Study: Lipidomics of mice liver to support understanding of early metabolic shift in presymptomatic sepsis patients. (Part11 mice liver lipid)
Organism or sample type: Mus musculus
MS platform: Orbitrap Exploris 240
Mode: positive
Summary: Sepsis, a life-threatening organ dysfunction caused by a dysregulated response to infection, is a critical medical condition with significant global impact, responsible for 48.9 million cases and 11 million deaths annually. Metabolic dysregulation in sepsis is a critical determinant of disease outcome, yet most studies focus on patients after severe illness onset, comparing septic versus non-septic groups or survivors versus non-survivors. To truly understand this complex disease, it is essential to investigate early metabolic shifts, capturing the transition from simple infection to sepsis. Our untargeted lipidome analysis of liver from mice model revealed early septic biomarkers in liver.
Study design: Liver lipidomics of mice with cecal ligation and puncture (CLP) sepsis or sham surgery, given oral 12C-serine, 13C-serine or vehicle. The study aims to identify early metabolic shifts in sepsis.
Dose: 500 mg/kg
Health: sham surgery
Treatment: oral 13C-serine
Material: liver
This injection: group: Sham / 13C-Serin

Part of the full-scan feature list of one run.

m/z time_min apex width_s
796.585 8.10 6.7e6 9
834.600 8.12 2.1e6 9
775.595 8.13 3.1e6 9
753.613 8.14 3.8e7 9
880.261 8.14 2.7e6 7
908.293 8.14 2.1e6 9
852.230 8.16 4.3e6 9
752.607 8.16 2.5e6 9
808.585 8.18 1.7e7 11
810.598 8.18 8.8e6 9
818.606 8.18 1.9e6 9
830.566 8.18 1.5e6 9
822.540 8.18 1.5e6 8
806.567 8.19 6.2e6 10
784.585 8.20 7.2e7 10
716.522 8.20 4.2e7 9
746.569 8.20 5.2e6 10
738.504 8.20 2.6e6 9
766.575 8.22 4.2e6 10
748.528 8.26 3.4e6 9
778.538 8.43 2.4e6 9
796.585 8.44 1.2e7 9
742.538 8.45 1.9e7 9
772.585 8.45 4.9e6 10
810.600 8.46 5.5e6 11
764.520 8.46 1.6e6 10
768.590 8.64 2.7e6 11
766.538 8.68 2.2e6 16
834.601 8.69 2.6e6 11
772.585 8.80 1.1e7 11
794.606 8.83 3.0e6 15
810.601 8.98 8.5e6 8
724.527 8.98 5.2e6 10
834.600 9.02 3.0e8 9
872.556 9.02 4.6e6 8
744.590 9.02 2.8e6 8
731.606 9.02 2.2e6 8
856.582 9.03 1.8e7 8
202.078 9.04 3.6e6 8
918.554 9.04 1.5e6 10
754.538 9.08 4.0e6 8
750.543 9.08 1.6e6 14
756.550 9.09 2.5e6 9
734.569 9.12 3.8e7 11
860.616 9.12 4.2e6 10
810.601 9.36 6.0e6 11
682.541 9.43 2.5e6 9
687.496 9.43 1.7e6 11
779.559 9.44 1.5e6 7
782.567 9.45 2.6e7 10
844.536 9.45 2.0e6 12
783.067 9.45 2.0e6 7
760.585 9.46 4.4e8 10
798.541 9.46 5.9e6 8
850.556 9.46 1.6e6 10
780.061 9.49 1.5e6 8
818.279 9.50 1.5e7 9
610.184 9.54 2.9e6 9
894.185 9.54 1.8e6 10
560.502 9.62 5.3e6 7
576.475 9.62 1.7e6 7
538.519 9.65 6.9e6 9
520.509 9.65 4.2e6 9
815.537 9.69 2.3e6 12
810.600 9.71 8.7e8 9
821.593 9.71 1.9e6 8
792.554 9.72 1.2e8 9
787.604 9.72 3.1e7 12
832.582 9.72 3.0e7 12
849.560 9.72 4.5e6 12
829.576 9.72 1.5e6 7
814.535 9.73 4.7e6 12
833.087 9.73 1.7e6 10
203.086 9.73 1.7e6 10
202.078 9.74 8.5e6 10
786.601 9.75 6.1e7 11
848.556 9.75 7.9e6 12
810.680 9.75 4.3e6 9
894.555 9.75 1.6e6 14
788.608 9.77 8.7e6 11
758.571 9.79 3.3e6 6
808.583 9.79 3.1e6 14
806.570 9.79 1.8e6 3
894.186 9.80 5.3e6 9
834.219 9.80 2.2e6 8
818.568 9.81 2.0e6 10
836.616 9.82 1.9e7 10
922.217 9.84 2.0e6 6
768.554 10.07 2.5e6 8
786.676 10.10 2.8e6 9
798.091 10.10 1.7e6 8
824.556 10.12 7.7e6 10
805.575 10.12 1.7e6 9
202.078 10.13 4.5e6 9
870.552 10.13 2.4e6 10
876.570 10.13 2.2e6 10
809.084 10.13 2.0e6 8
786.600 10.14 5.2e8 10
818.607 10.14 2.2e6 9
797.592 10.14 1.5e6 8
808.582 10.15 2.9e7 10
812.615 10.18 9.5e6 12
718.538 10.19 2.6e6 13
774.253 10.40 4.1e6 10
862.251 10.41 2.5e6 9
834.220 10.43 1.4e7 9
852.507 10.45 1.5e6 13
768.554 10.48 2.8e8 10
790.535 10.48 1.2e7 12
848.616 10.48 6.7e6 10
806.506 10.48 3.1e6 10
1057.351 10.48 2.8e6 10
841.644 10.49 2.0e6 10
788.029 10.49 1.7e6 8
202.078 10.50 5.2e6 10
1054.351 10.50 5.1e6 11
774.602 10.50 1.7e6 10
998.289 10.51 8.5e7 10
1026.320 10.51 5.4e6 11
750.559 10.51 2.6e6 9
708.512 10.52 3.1e7 10
764.575 10.52 4.2e6 10
706.496 10.52 3.4e6 8
772.565 10.52 2.4e6 9
736.543 10.53 8.2e7 9
663.454 10.53 5.2e7 8
744.553 10.53 2.2e6 10
1398.989 10.53 1.8e6 8
1342.926 10.53 1.7e6 6
680.480 10.54 3.5e7 8
722.527 10.55 1.4e7 10
685.436 10.56 6.8e6 10
701.410 10.57 4.8e6 10
794.570 10.57 4.1e6 11
639.496 10.88 4.3e6 9
655.470 10.88 3.5e6 8
634.541 10.89 3.8e6 9
662.572 10.89 1.9e6 9
766.536 10.91 1.6e6 12
774.601 10.92 2.6e6 14
836.616 10.92 2.2e6 11
744.554 10.93 1.9e7 11
812.616 10.93 1.4e7 12
776.559 11.02 1.7e6 11
824.616 11.23 2.4e6 13
834.220 11.39 2.5e6 11
663.496 11.56 1.4e6 11
658.541 11.57 2.0e6 11
800.616 11.72 2.9e6 14
762.601 12.18 1.6e6 15
684.203 12.24 2.3e6 11
892.298 12.52 7.8e6 11
788.616 12.55 1.1e7 17
638.572 13.09 2.8e6 5
652.588 13.11 1.6e6 5
610.541 13.12 1.1e7 5
615.496 13.12 1.0e7 6
631.470 13.12 4.7e6 6
774.253 13.14 3.7e6 5
667.176 13.15 1.5e6 5
1072.308 13.18 1.6e8 4
1128.370 13.18 1.1e7 4
202.078 13.18 1.1e7 4
814.632 13.18 8.5e6 5
1100.338 13.18 7.4e6 4
1116.353 13.18 3.4e6 4
1114.349 13.18 2.8e6 5
203.086 13.18 2.4e6 3
984.236 13.20 3.8e6 5
614.550 13.20 1.6e6 5
636.556 13.21 1.4e7 4
641.512 13.21 1.3e7 4
848.272 13.21 7.2e6 3
849.273 13.21 6.7e6 3
657.486 13.21 5.4e6 5
664.588 13.21 2.6e6 4
1040.300 13.21 2.1e6 4
678.603 13.21 1.9e6 5
746.570 13.21 1.7e6 7
799.669 13.27 2.1e6 5
796.585 13.28 3.6e6 5
536.613 13.28 2.4e6 5
773.654 13.29 1.9e6 5
1044.204 13.38 1.7e6 5
804.591 13.41 1.8e6 5
984.237 13.49 5.5e6 4
1040.299 13.49 2.2e6 4
1012.267 13.49 1.7e6 4
548.504 13.52 1.8e6 9
924.270 13.53 4.3e6 4
691.528 13.54 3.0e6 4
686.572 13.54 2.8e6 4
708.511 13.54 2.3e6 62
707.501 13.54 1.8e6 4
966.317 13.56 2.9e7 3
1022.380 13.56 1.5e6 3
982.258 13.57 2.0e6 3
738.549 13.60 1.8e6 64
1187.352 13.60 1.6e6 5
1146.326 13.61 1.6e8 3
